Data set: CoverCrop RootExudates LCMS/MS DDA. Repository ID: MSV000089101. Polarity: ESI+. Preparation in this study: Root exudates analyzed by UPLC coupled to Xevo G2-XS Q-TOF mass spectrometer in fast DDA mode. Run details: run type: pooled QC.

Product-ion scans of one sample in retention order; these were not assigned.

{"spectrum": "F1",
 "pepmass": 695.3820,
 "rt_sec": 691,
 "mass": [97.1030, 373.0015, 453.9822, 524.8605, 654.1470],
 "RelativeIntensity": [766, 933, 1000, 633, 600]}

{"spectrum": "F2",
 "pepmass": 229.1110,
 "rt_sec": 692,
 "mass": [59.9307, 96.0906, 101.9523, 103.9634, 107.0539, 107.0621, 108.0708, 121.0839, 131.0575, 134.9915, 146.9068, 146.9318, 148.0863, 148.0974, 160.0815, 185.0825, 214.1142, 225.8837],
 "RelativeIntensity": [74, 123, 55, 98, 64, 98, 95, 80, 58, 67, 61, 71, 1000, 242, 67, 61, 64, 58]}

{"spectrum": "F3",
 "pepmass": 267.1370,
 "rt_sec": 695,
 "mass": [77.0405, 80.9761, 85.1096, 94.0354, 95.0523, 98.9849, 109.1011, 109.1087, 117.0715, 133.1032, 151.1009, 163.0663, 163.0843, 180.1432, 193.1127, 207.0611, 223.1186, 261.2130],
 "RelativeIntensity": [145, 49, 59, 51, 110, 1000, 49, 98, 76, 46, 46, 49, 120, 59, 51, 107, 51, 56]}

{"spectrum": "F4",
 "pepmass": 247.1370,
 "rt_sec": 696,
 "mass": [79.0566, 103.0555, 107.0575, 124.0834, 124.0900, 125.0860, 125.0915, 125.0997, 131.8363, 141.0077, 145.0922, 147.0808, 148.0806, 148.0895, 149.0885, 189.1110, 202.0462, 207.1872],
 "RelativeIntensity": [75, 143, 129, 634, 1000, 45, 45, 45, 50, 45, 70, 54, 70, 297, 66, 45, 54, 64]}

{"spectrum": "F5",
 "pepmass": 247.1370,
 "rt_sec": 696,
 "mass": [66.0330, 80.0457, 83.0612, 107.0489, 107.0688, 124.0884, 125.0879, 148.0848, 148.0913, 164.9213, 182.0996, 220.1185],
 "RelativeIntensity": [23, 25, 63, 27, 25, 1000, 41, 110, 117, 21, 22, 22]}

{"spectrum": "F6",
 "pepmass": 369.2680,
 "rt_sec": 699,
 "mass": [127.0990, 163.0798, 165.0944, 198.1381, 201.1216, 206.1048, 207.1070, 209.1088, 221.1554, 226.8890, 235.1781, 263.1227, 263.1597, 277.1719, 281.1658, 297.2465, 327.0740, 338.8560],
 "RelativeIntensity": [423, 1000, 288, 216, 225, 216, 261, 216, 523, 216, 198, 378, 360, 297, 243, 279, 288, 225]}

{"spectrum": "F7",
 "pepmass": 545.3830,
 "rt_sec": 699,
 "mass": [145.0991, 147.0004, 175.0348, 191.0687, 207.8941, 231.0808, 277.1423, 288.0887, 303.0331, 332.1208, 337.0268, 365.0657, 463.1652, 477.1642, 510.4065],
 "RelativeIntensity": [220, 198, 308, 396, 198, 264, 209, 1000, 198, 242, 220, 264, 220, 363, 242]}

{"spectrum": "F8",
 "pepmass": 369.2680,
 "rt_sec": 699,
 "mass": [95.0129, 126.9827, 132.0802, 146.0919, 165.0874, 179.1022, 193.0850, 217.0497, 220.1873, 247.1302, 249.1593, 263.1049, 265.1384, 282.1554, 328.2097, 329.2490, 336.2217, 369.2648],
 "RelativeIntensity": [523, 330, 220, 202, 183, 257, 505, 183, 1000, 183, 257, 303, 193, 220, 183, 349, 174, 450]}

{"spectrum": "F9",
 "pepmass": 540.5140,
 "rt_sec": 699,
 "mass": [82.9390, 89.0605, 114.0924, 133.0851, 133.0901, 167.0479, 256.2651, 257.2705, 283.2642, 284.3106, 285.3045, 311.2936, 311.3066, 341.1898, 342.2124, 422.9655, 435.9518, 489.1187],
 "RelativeIntensity": [184, 162, 376, 264, 678, 207, 1000, 347, 207, 391, 280, 546, 420, 310, 266, 170, 184, 627]}

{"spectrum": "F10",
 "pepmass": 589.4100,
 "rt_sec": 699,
 "mass": [103.0173, 123.1232, 182.9072, 193.0711, 198.8723, 203.0259, 225.0113, 233.9119, 313.1124, 363.1839, 420.2216, 589.4136],
 "RelativeIntensity": [183, 106, 77, 66, 57, 51, 71, 54, 106, 51, 57, 1000]}

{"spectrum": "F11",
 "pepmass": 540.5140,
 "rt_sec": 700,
 "mass": [95.0851, 133.0820, 133.0941, 134.0862, 199.0054, 200.1093, 256.2668, 256.2794, 275.0790, 283.2614, 283.2714, 284.1981, 311.2979, 364.9599, 401.2127, 499.2505, 499.3046, 522.3653],
 "RelativeIntensity": [232, 426, 639, 194, 222, 268, 398, 709, 389, 632, 209, 222, 1000, 204, 232, 213, 555, 259]}

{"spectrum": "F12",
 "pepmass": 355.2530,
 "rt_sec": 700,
 "mass": [117.0696, 139.1111, 152.0506, 164.1475, 164.8696, 179.0595, 181.0456, 195.1271, 210.8832, 223.0662, 233.0740, 251.0983, 254.8682, 256.8695, 263.1881, 267.1906, 281.1694, 355.2490],
 "RelativeIntensity": [357, 393, 375, 393, 679, 393, 411, 339, 589, 500, 375, 518, 1000, 428, 357, 357, 339, 375]}

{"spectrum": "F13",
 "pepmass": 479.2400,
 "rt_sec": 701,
 "mass": [151.0824, 156.0521, 157.0612, 157.0681, 177.0331, 187.0220, 205.0290, 206.0358, 317.1542, 318.1572, 318.1743, 319.1567, 319.1690, 366.9639, 367.1177, 367.1365, 367.1548, 431.2635],
 "RelativeIntensity": [176, 183, 67, 61, 59, 94, 135, 143, 122, 1000, 323, 88, 170, 69, 62, 335, 128, 53]}

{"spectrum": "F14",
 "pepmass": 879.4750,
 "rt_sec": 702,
 "mass": [411.8886, 422.9548, 608.7881, 677.1213, 695.3719, 743.4682, 767.5885, 834.4643, 838.9486, 840.0408, 879.4855],
 "RelativeIntensity": [58, 53, 48, 60, 51, 72, 89, 46, 48, 60, 1000]}

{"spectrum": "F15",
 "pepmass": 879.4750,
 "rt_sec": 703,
 "mass": [178.9986, 383.2043, 395.3787, 409.1187, 582.6479, 625.0034, 707.5487, 725.2393, 765.0192, 879.4715],
 "RelativeIntensity": [48, 76, 48, 71, 45, 63, 83, 45, 53, 1000]}

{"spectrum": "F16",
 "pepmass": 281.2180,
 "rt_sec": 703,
 "mass": [81.0717, 85.0269, 85.0318, 85.0398, 95.0918, 96.0934, 97.1018, 109.0998, 111.0768, 113.0597, 121.0988, 127.0787, 134.1005, 135.1188, 161.1279, 173.0903, 206.2121, 281.2164],
 "RelativeIntensity": [87, 1000, 768, 138, 93, 97, 76, 115, 107, 95, 109, 150, 151, 91, 64, 71, 117, 101]}

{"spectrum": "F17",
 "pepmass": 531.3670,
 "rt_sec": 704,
 "mass": [203.0668, 214.1152, 245.2429, 318.0795, 322.8166, 337.1037, 394.2628, 431.9919, 491.1788, 503.3763, 531.3669],
 "RelativeIntensity": [64, 46, 183, 93, 52, 49, 116, 52, 52, 46, 1000]}

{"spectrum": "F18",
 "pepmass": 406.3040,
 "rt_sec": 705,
 "mass": [106.0763, 152.9756, 182.9809, 184.9035, 221.0482, 236.1431, 263.1690, 279.2195, 308.1003, 310.3022, 347.1777, 360.3261, 361.0884, 361.2225, 361.3330, 366.1089],
 "RelativeIntensity": [118, 95, 57, 80, 57, 124, 63, 60, 80, 57, 63, 1000, 89, 75, 66, 66]}

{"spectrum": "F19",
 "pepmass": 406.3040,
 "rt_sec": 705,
 "mass": [80.9549, 141.0692, 175.0384, 184.9500, 218.0640, 218.1286, 223.0964, 241.1589, 242.8523, 360.3248, 360.3387, 361.3264, 365.6784, 369.2291, 369.2421, 396.7127],
 "RelativeIntensity": [32, 43, 36, 36, 86, 34, 43, 32, 32, 1000, 257, 111, 36, 32, 32, 32]}

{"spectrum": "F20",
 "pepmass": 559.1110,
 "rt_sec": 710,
 "mass": [161.0205, 178.0991, 205.9564, 250.1695, 271.1606, 287.1553, 314.9531, 344.1917, 398.9578, 541.2766],
 "RelativeIntensity": [769, 731, 731, 1000, 769, 692, 961, 731, 769, 692]}

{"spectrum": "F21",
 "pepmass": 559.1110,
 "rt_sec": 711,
 "mass": [137.1279, 158.9661, 225.1642, 230.9807, 267.0137, 317.2003, 341.1320, 349.0223, 355.2545, 384.9575, 399.2830, 419.1072, 432.8754, 436.9431, 487.0496],
 "RelativeIntensity": [968, 562, 687, 562, 625, 594, 687, 625, 1000, 656, 968, 562, 625, 687, 562]}

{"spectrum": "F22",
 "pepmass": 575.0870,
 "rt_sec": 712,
 "mass": [217.0833, 221.1243, 231.0948, 256.9778, 301.0749, 313.1176, 316.2081, 332.1907, 353.1714, 355.1223, 383.0824, 417.7752, 440.8090, 469.1321],
 "RelativeIntensity": [795, 477, 409, 432, 500, 1000, 455, 409, 455, 545, 409, 455, 727, 409]}

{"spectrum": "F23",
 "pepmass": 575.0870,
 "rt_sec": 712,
 "mass": [82.9448, 103.0141, 276.9083, 293.1005, 316.1306, 337.8696, 339.1931, 340.8417, 342.0231, 440.1141, 469.1014, 475.9673, 529.3767, 565.8764],
 "RelativeIntensity": [590, 462, 564, 462, 513, 795, 462, 538, 513, 462, 513, 1000, 718, 974]}

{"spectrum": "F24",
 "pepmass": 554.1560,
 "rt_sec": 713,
 "mass": [207.0331, 223.0648, 224.0639, 267.0006, 267.9962, 281.0520, 297.0843, 355.0710, 356.0722, 371.1039, 372.1048],
 "RelativeIntensity": [50, 346, 43, 112, 22, 181, 30, 1000, 288, 153, 33]}

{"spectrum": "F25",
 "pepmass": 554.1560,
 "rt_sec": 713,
 "mass": [207.0287, 207.0417, 223.0632, 224.0686, 266.9970, 267.0092, 268.0058, 281.0535, 282.0543, 297.0883, 341.0078, 355.0696, 356.0713, 371.1000, 371.1130, 372.1109],
 "RelativeIntensity": [26, 46, 392, 45, 130, 52, 25, 258, 45, 52, 21, 1000, 340, 172, 61, 65]}

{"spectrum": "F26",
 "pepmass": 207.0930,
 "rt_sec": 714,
 "mass": [66.0365, 83.0613, 84.0466, 84.0635, 84.9597, 93.0710, 97.9531, 98.9657, 107.0643, 108.0901, 117.0689, 124.0818, 124.0880, 124.9705, 148.0873, 149.0885, 165.1255, 179.0670],
 "RelativeIntensity": [84, 103, 70, 155, 159, 63, 105, 105, 103, 49, 66, 198, 499, 230, 1000, 131, 122, 119]}

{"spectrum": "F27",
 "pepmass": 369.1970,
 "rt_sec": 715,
 "mass": [95.0814, 107.0535, 108.0213, 122.0442, 123.1097, 137.0629, 150.0680, 166.0661, 173.0298, 177.0930, 193.0838, 193.1202, 207.0669, 243.1726, 251.1598, 261.0839, 267.1401, 329.2139],
 "RelativeIntensity": [329, 1000, 329, 386, 329, 471, 500, 886, 329, 329, 343, 443, 586, 657, 414, 371, 457, 329]}

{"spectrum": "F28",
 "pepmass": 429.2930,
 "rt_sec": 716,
 "mass": [80.9479, 122.0880, 158.9110, 163.0210, 203.0321, 233.1389, 273.0093, 291.0841, 311.3004, 338.3468, 342.1993, 362.7837, 389.2888, 402.0965, 411.1846],
 "RelativeIntensity": [844, 1000, 400, 400, 533, 555, 422, 422, 644, 555, 555, 400, 489, 400, 1000]}

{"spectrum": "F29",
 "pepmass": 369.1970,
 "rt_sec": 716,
 "mass": [100.0755, 109.0269, 119.0774, 125.0240, 137.0595, 149.0936, 150.0547, 151.0807, 153.0571, 177.0903, 181.1213, 185.0226, 187.0052, 207.1341, 221.1486, 227.8750, 251.2084, 267.0005],
 "RelativeIntensity": [508, 438, 474, 508, 438, 438, 736, 474, 754, 403, 351, 351, 1000, 421, 438, 351, 474, 474]}

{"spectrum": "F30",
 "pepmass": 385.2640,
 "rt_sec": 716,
 "mass": [88.0770, 112.9951, 131.0809, 135.1116, 167.0952, 167.9949, 180.1188, 189.0486, 191.0097, 192.0753, 217.1054, 247.2077, 263.1298, 273.0833, 304.3142, 339.2041, 382.4712],
 "RelativeIntensity": [228, 228, 291, 291, 342, 430, 468, 228, 304, 240, 506, 228, 266, 278, 329, 1000, 253]}

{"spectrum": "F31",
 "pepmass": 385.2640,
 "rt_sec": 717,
 "mass": [109.0295, 109.1050, 144.0077, 149.1345, 195.0670, 198.8678, 201.1520, 212.0809, 273.0840, 312.1495, 345.2616, 385.2609],
 "RelativeIntensity": [500, 762, 738, 1000, 500, 500, 619, 572, 976, 429, 572, 929]}

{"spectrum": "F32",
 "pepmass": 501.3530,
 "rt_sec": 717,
 "mass": [135.0813, 139.0416, 166.9057, 195.0965, 238.1479, 243.1784, 250.9192, 277.1561, 277.1729, 288.2127, 295.1614, 295.1800, 347.2508, 379.7765, 452.4306, 475.6698],
 "RelativeIntensity": [1000, 948, 397, 362, 310, 345, 845, 724, 345, 638, 431, 690, 345, 310, 448, 345]}

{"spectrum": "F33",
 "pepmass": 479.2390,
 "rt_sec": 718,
 "mass": [156.0488, 156.0570, 157.0610, 158.0661, 166.0676, 179.1044, 183.0864, 185.0992, 192.1085, 205.0320, 206.0338, 317.1626, 318.1650, 319.1699, 367.1349, 367.1501, 411.3650, 444.4142],
 "RelativeIntensity": [213, 605, 343, 88, 85, 82, 85, 73, 88, 185, 131, 143, 1000, 506, 209, 240, 79, 79]}

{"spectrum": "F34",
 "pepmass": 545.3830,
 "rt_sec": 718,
 "mass": [121.1005, 233.1176, 267.1220, 329.1940, 346.0579, 349.1862, 390.1014, 446.3612, 458.6592, 473.3588, 497.3593, 503.5522, 526.1558],
 "RelativeIntensity": [822, 678, 715, 1000, 678, 1000, 715, 678, 643, 678, 715, 750, 786]}

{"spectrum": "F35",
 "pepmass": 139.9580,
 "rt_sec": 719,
 "mass": [57.9427, 62.9584, 80.9730, 82.0653, 98.9576, 98.9629, 98.9825, 98.9903, 100.0784, 100.9529],
 "RelativeIntensity": [243, 56, 213, 58, 37, 75, 56, 63, 1000, 72]}

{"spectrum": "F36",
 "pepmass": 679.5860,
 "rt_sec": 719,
 "mass": [129.0995, 309.2740, 347.2996, 352.2850, 365.3258, 370.2663, 383.3333, 392.8902, 401.3316, 436.4183, 453.3072, 493.8569, 549.9357, 571.9623, 624.4296, 642.3981, 661.5812, 662.3964],
 "RelativeIntensity": [320, 156, 180, 180, 229, 271, 197, 164, 180, 205, 172, 156, 189, 156, 1000, 164, 213, 197]}

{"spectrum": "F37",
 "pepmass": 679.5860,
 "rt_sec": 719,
 "mass": [97.1042, 129.0957, 173.0949, 347.3073, 365.3184, 383.3268, 383.3477, 400.9389, 429.1196, 440.0713, 441.0275, 448.1215, 499.8258, 548.1558, 599.0175, 606.4592, 617.4404, 624.3661],
 "RelativeIntensity": [246, 356, 274, 274, 315, 288, 1000, 260, 260, 246, 246, 466, 383, 260, 288, 424, 274, 315]}

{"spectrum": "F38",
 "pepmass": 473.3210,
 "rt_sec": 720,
 "mass": [140.0754, 170.0146, 181.0464, 189.0504, 227.0855, 246.7486, 305.0771, 315.1656, 316.2064, 327.2735, 343.6830, 346.1220, 390.9498, 392.8602, 415.1649, 428.2554, 446.2178],
 "RelativeIntensity": [1000, 444, 370, 426, 333, 444, 370, 426, 630, 778, 389, 907, 333, 500, 370, 352, 500]}

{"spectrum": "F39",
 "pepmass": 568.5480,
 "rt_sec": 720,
 "mass": [133.0898, 140.0709, 163.1084, 236.9087, 250.0273, 255.2347, 271.0607, 283.2667, 283.2814, 284.2916, 285.3029, 296.8708, 312.3332, 340.3657, 400.2000, 430.9505, 458.3239, 568.5507],
 "RelativeIntensity": [494, 276, 322, 242, 242, 311, 334, 690, 230, 287, 276, 391, 380, 564, 253, 276, 380, 1000]}

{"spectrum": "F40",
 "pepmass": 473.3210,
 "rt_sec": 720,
 "mass": [116.9396, 122.9476, 146.9557, 165.0457, 199.0862, 219.0904, 233.1168, 302.8029, 322.2484, 333.2731, 373.9684, 385.3166, 390.9567, 392.1050, 433.2480, 439.1182, 446.2433, 453.0292],
 "RelativeIntensity": [700, 440, 360, 360, 480, 560, 520, 400, 440, 360, 380, 1000, 460, 360, 920, 400, 540, 600]}

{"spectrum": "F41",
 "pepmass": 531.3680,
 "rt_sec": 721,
 "mass": [122.9455, 123.9404, 164.9305, 208.8884, 242.8591, 352.1446, 360.0176, 409.8188, 439.2746, 531.3759],
 "RelativeIntensity": [36, 38, 48, 44, 40, 66, 40, 36, 86, 1000]}

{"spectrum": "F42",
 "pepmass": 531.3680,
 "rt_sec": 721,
 "mass": [109.1043, 125.0201, 203.0598, 217.0543, 261.0802, 286.9948, 319.2381, 375.1629, 417.0503, 418.9864, 471.0323, 513.4280, 514.2935],
 "RelativeIntensity": [290, 275, 362, 1000, 319, 377, 522, 261, 507, 609, 420, 377, 348]}

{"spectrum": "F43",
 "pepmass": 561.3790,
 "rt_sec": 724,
 "mass": [177.0201, 226.9489, 240.0382, 376.9796, 391.3486, 398.9805, 417.8183, 418.2704, 418.8227, 430.8832, 433.2942, 444.3547, 503.2962],
 "RelativeIntensity": [435, 500, 609, 435, 847, 587, 391, 717, 587, 543, 435, 1000, 652]}

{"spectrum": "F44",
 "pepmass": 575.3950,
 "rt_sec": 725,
 "mass": [133.1113, 172.9199, 179.1167, 298.1357, 307.0497, 311.1143, 342.9858, 352.8833, 365.2755, 445.2844, 445.2973, 449.6940, 492.9743, 509.1308, 530.2482],
 "RelativeIntensity": [361, 475, 1000, 295, 295, 344, 410, 328, 311, 433, 344, 328, 541, 295, 393]}

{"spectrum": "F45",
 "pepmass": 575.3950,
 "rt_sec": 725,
 "mass": [73.0269, 110.0266, 161.0235, 214.1666, 321.1423, 342.2579, 400.7415, 437.1605, 473.3643, 488.8517, 492.9617, 534.9980, 558.4501],
 "RelativeIntensity": [500, 391, 1000, 543, 696, 435, 717, 391, 717, 391, 500, 543, 413]}

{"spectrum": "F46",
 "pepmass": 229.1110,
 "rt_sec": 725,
 "mass": [102.9678, 107.0546, 107.0636, 131.0622, 148.0657, 148.0869, 148.0963, 155.0829, 172.0871, 175.0786, 212.1380],
 "RelativeIntensity": [52, 109, 109, 47, 57, 1000, 140, 67, 117, 50, 45]}

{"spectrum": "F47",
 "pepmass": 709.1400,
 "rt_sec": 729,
 "mass": [104.1051, 153.0588, 416.9941, 429.7800, 434.2383, 444.3150, 496.2799, 509.0448, 533.7475, 574.2859, 617.8253, 627.9694, 676.9290, 692.4761, 709.1448],
 "RelativeIntensity": [23, 67, 31, 23, 48, 27, 26, 26, 30, 23, 29, 31, 30, 30, 1000]}

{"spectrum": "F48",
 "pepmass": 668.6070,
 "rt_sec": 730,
 "mass": [281.0570, 283.2517, 283.2634, 283.2730, 284.2659, 284.2832, 297.2915, 298.2771, 311.2887, 311.3021, 311.3172, 334.8216, 535.9471, 560.9478, 571.4799, 614.1100, 645.9274, 668.6138],
 "RelativeIntensity": [37, 76, 171, 274, 52, 40, 55, 26, 244, 203, 77, 41, 64, 27, 27, 31, 33, 1000]}

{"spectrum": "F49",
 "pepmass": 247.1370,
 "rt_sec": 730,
 "mass": [66.0357, 83.0591, 83.0660, 93.0678, 107.0598, 107.0695, 108.0643, 118.9465, 124.0869, 124.0971, 125.0891, 139.0056, 141.0130, 147.0119, 148.0059, 148.0838, 149.1109, 201.0553],
 "RelativeIntensity": [25, 41, 27, 27, 74, 42, 26, 27, 1000, 127, 59, 26, 26, 28, 30, 100, 25, 82]}

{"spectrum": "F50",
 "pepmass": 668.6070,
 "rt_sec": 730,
 "mass": [177.1728, 249.1366, 283.2662, 284.2682, 311.2996, 311.9334, 312.2858, 312.3011, 312.3163, 384.9515, 418.9841, 483.1909, 497.9108, 609.1438, 609.9935, 623.0347, 624.2003, 650.9545],
 "RelativeIntensity": [155, 40, 1000, 159, 505, 35, 43, 78, 60, 128, 35, 36, 48, 45, 41, 57, 35, 41]}

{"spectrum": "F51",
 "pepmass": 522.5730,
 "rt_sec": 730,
 "mass": [81.0722, 125.1315, 147.0098, 182.0853, 212.1085, 270.0225, 299.3550, 317.2162, 318.9958, 319.9478, 326.0406, 357.1591, 361.7812, 418.2923, 460.1614, 463.3070, 494.2011],
 "RelativeIntensity": [633, 600, 733, 667, 667, 700, 667, 600, 633, 600, 867, 966, 1000, 600, 933, 600, 600]}

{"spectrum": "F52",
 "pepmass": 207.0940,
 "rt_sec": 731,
 "mass": [83.0644, 83.9409, 84.9584, 91.9595, 97.9601, 98.9554, 98.9673, 118.0761, 122.0738, 124.0863, 124.0955, 124.1098, 124.9628, 124.9689, 148.0868, 148.0982, 162.1356, 165.1151],
 "RelativeIntensity": [711, 48, 223, 54, 206, 73, 156, 54, 67, 457, 168, 64, 126, 161, 1000, 209, 70, 322]}

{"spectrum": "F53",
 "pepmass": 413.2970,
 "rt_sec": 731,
 "mass": [137.0600, 158.9639, 159.1132, 163.0423, 165.0247, 177.0471, 203.0648, 266.9934, 297.0607, 334.9945, 354.2191, 363.0209, 373.2440, 413.3006],
 "RelativeIntensity": [108, 150, 126, 120, 162, 132, 108, 120, 485, 120, 138, 263, 162, 1000]}

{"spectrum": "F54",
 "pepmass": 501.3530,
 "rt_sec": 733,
 "mass": [90.0669, 123.9488, 162.0171, 163.0176, 244.9301, 273.2069, 277.1567, 277.1708, 287.0538, 295.1791, 354.0308, 378.8145, 442.1979, 442.2946],
 "RelativeIntensity": [458, 211, 282, 211, 305, 294, 235, 493, 211, 1000, 258, 376, 235, 223]}

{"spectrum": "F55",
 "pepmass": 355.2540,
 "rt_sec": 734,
 "mass": [72.0798, 146.9549, 161.1008, 164.1190, 164.8649, 164.8815, 176.1414, 187.0534, 187.1107, 211.0764, 237.1335, 251.1723, 254.8836, 255.8652, 258.0953, 270.1240, 287.1200, 294.1291],
 "RelativeIntensity": [589, 553, 393, 393, 428, 643, 411, 696, 375, 357, 375, 1000, 393, 446, 482, 500, 446, 518]}

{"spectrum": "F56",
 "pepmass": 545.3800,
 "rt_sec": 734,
 "mass": [87.0480, 89.0617, 133.0865, 180.8960, 184.8865, 197.0815, 231.0917, 267.1667, 269.0074, 291.1284, 297.1483, 298.8616, 384.7449, 454.2828, 463.1853, 479.1244, 499.2760, 529.3676],
 "RelativeIntensity": [726, 1000, 356, 247, 383, 301, 315, 247, 274, 247, 301, 247, 247, 411, 260, 342, 342, 329]}

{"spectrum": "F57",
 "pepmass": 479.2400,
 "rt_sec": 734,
 "mass": [134.0903, 156.0505, 156.0587, 157.0656, 184.0818, 205.0276, 206.0383, 216.9293, 219.0858, 239.1569, 317.1539, 317.1769, 318.1645, 319.1792, 322.9361, 367.1320, 367.1495, 436.3072],
 "RelativeIntensity": [76, 372, 395, 281, 62, 129, 114, 86, 60, 67, 338, 124, 1000, 271, 74, 312, 71, 71]}

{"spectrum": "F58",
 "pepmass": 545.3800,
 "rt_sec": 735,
 "mass": [97.0696, 162.9932, 216.8783, 245.1257, 264.9164, 287.0135, 301.0780, 304.8678, 309.1679, 335.1921, 345.0864, 347.0518, 361.1151, 434.2062, 447.7910, 449.1813, 505.4031, 539.4449],
 "RelativeIntensity": [544, 403, 597, 755, 333, 790, 351, 333, 421, 369, 526, 755, 351, 491, 386, 526, 1000, 491]}

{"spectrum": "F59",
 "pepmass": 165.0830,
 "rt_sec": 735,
 "mass": [83.0600, 84.0664, 92.0481, 107.0525, 120.0821, 121.0762, 123.0793, 124.0880, 124.0972, 136.0956, 148.0860, 163.0498],
 "RelativeIntensity": [131, 56, 64, 50, 64, 70, 98, 1000, 203, 50, 112, 59]}

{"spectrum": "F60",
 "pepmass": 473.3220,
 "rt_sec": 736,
 "mass": [157.0972, 165.0448, 193.0744, 196.0533, 197.0289, 202.8923, 229.1488, 307.1208, 320.1137, 340.3082, 356.0475, 362.1930, 363.2268, 385.1892, 406.0049, 432.9633, 473.3262],
 "RelativeIntensity": [89, 89, 85, 70, 78, 93, 74, 171, 81, 74, 112, 74, 81, 105, 81, 97, 1000]}

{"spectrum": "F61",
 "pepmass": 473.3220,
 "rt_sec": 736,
 "mass": [107.9734, 147.1112, 178.0045, 223.0459, 224.9783, 229.1643, 243.1606, 249.0193, 269.1602, 362.1813, 362.1946, 374.0515, 446.2366, 453.9828],
 "RelativeIntensity": [1000, 463, 512, 488, 756, 561, 488, 536, 512, 439, 781, 488, 951, 439]}

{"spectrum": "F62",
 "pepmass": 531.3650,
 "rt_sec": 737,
 "mass": [173.1294, 252.0823, 257.0373, 257.1550, 278.0617, 327.1554, 373.2172, 430.9488, 433.9013, 473.8405, 475.4169, 498.2817],
 "RelativeIntensity": [452, 476, 810, 452, 500, 643, 452, 619, 1000, 571, 905, 452]}

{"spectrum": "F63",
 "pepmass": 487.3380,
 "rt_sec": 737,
 "mass": [155.1411, 173.0074, 221.0706, 256.2611, 261.1097, 266.8457, 299.1320, 305.1465, 305.8581, 340.2314, 383.1278, 383.1959, 385.1704, 447.3664],
 "RelativeIntensity": [947, 474, 474, 553, 631, 474, 947, 500, 500, 631, 500, 553, 1000, 474]}

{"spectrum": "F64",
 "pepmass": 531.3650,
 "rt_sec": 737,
 "mass": [127.0740, 139.9107, 201.0087, 243.0592, 245.0024, 254.9729, 285.7612, 373.1618, 413.3347, 448.9669, 497.3376, 497.3718, 503.7116],
 "RelativeIntensity": [1000, 613, 677, 871, 806, 645, 645, 613, 871, 710, 710, 581, 742]}

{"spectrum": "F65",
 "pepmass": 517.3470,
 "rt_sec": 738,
 "mass": [73.0301, 141.0775, 175.0337, 189.9084, 213.1185, 274.1092, 275.1213, 287.1324, 304.9339, 322.9573, 329.1485, 374.1830, 384.8274, 384.9333, 394.9503, 431.7551, 450.1403, 474.0557],
 "RelativeIntensity": [414, 414, 500, 586, 310, 328, 345, 431, 345, 672, 810, 345, 569, 1000, 362, 431, 362, 603]}

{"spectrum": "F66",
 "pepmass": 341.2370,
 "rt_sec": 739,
 "mass": [98.9799, 161.0270, 163.0266, 164.0799, 198.9997, 206.2038, 217.0800, 239.1756, 254.1382, 255.0627, 273.0094, 274.1133, 282.2873, 301.0778, 302.0922, 323.1065],
 "RelativeIntensity": [56, 65, 56, 93, 51, 93, 68, 90, 56, 59, 54, 56, 155, 1000, 62, 59]}

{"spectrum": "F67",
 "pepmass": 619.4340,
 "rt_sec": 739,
 "mass": [100.0770, 131.1025, 160.9528, 205.1001, 205.9688, 237.0600, 320.0245, 343.0917, 356.1614, 359.1071, 360.2603, 388.9245, 492.8608, 527.7737, 579.0208, 601.5475, 619.4410],
 "RelativeIntensity": [26, 29, 57, 31, 79, 31, 138, 31, 44, 29, 26, 32, 168, 26, 28, 28, 1000]}

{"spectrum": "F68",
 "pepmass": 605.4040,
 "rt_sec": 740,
 "mass": [110.0316, 218.0324, 273.1096, 278.1710, 307.0569, 388.3074, 409.0352, 420.1389, 429.2257, 433.1493, 561.0226, 564.9981],
 "RelativeIntensity": [396, 458, 438, 375, 375, 396, 375, 687, 396, 417, 1000, 375]}

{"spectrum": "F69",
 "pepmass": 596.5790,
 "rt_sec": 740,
 "mass": [175.0561, 227.1987, 285.8400, 305.2513, 311.3057, 312.3335, 316.1828, 319.0494, 319.1980, 340.3577, 340.3690, 350.9545, 361.3173, 449.7927, 453.9463, 456.8198, 496.9600, 596.5872],
 "RelativeIntensity": [67, 67, 79, 61, 77, 117, 59, 61, 61, 205, 250, 76, 97, 126, 85, 246, 59, 1000]}

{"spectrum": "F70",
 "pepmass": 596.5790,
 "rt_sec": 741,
 "mass": [151.0934, 233.1209, 244.9473, 249.1084, 283.2691, 284.2640, 303.1184, 311.3019, 340.3565, 383.9722, 431.2852, 473.7192, 509.1907, 552.3351, 579.4766, 586.0081, 586.6521, 596.5828],
 "RelativeIntensity": [148, 148, 140, 140, 642, 243, 184, 199, 656, 133, 148, 251, 155, 229, 148, 148, 148, 1000]}

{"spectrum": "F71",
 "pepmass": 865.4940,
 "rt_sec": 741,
 "mass": [413.9435, 553.1462, 553.3851, 605.2077, 609.9517, 637.4708, 667.1923, 713.8063, 775.4949, 862.7986, 865.4952],
 "RelativeIntensity": [11, 14, 11, 13, 13, 11, 11, 21, 11, 12, 1000]}

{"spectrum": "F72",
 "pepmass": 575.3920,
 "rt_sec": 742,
 "mass": [273.1036, 282.8947, 287.0346, 313.9447, 372.9439, 429.1440, 437.8423, 439.1700, 475.2469, 494.0163, 517.3360, 518.1242, 533.0801],
 "RelativeIntensity": [550, 600, 675, 500, 775, 450, 850, 925, 450, 550, 800, 1000, 500]}

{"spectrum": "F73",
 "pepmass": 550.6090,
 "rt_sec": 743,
 "mass": [85.1058, 135.1156, 158.9613, 184.1113, 204.0727, 204.9964, 207.0560, 241.0557, 258.8266, 289.1777, 320.9979, 379.7672, 383.1862, 433.1807, 483.3568, 491.2872, 550.6134],
 "RelativeIntensity": [58, 73, 56, 45, 53, 58, 53, 61, 61, 53, 91, 48, 101, 48, 45, 51, 1000]}

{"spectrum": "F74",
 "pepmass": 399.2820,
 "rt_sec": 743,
 "mass": [62.9810, 126.9752, 165.0897, 194.0941, 208.0266, 211.0312, 257.1871, 267.1241, 273.1162, 277.9614, 279.1116, 306.1650, 307.1503, 359.2110],
 "RelativeIntensity": [313, 281, 437, 375, 328, 344, 375, 375, 281, 281, 1000, 422, 313, 328]}
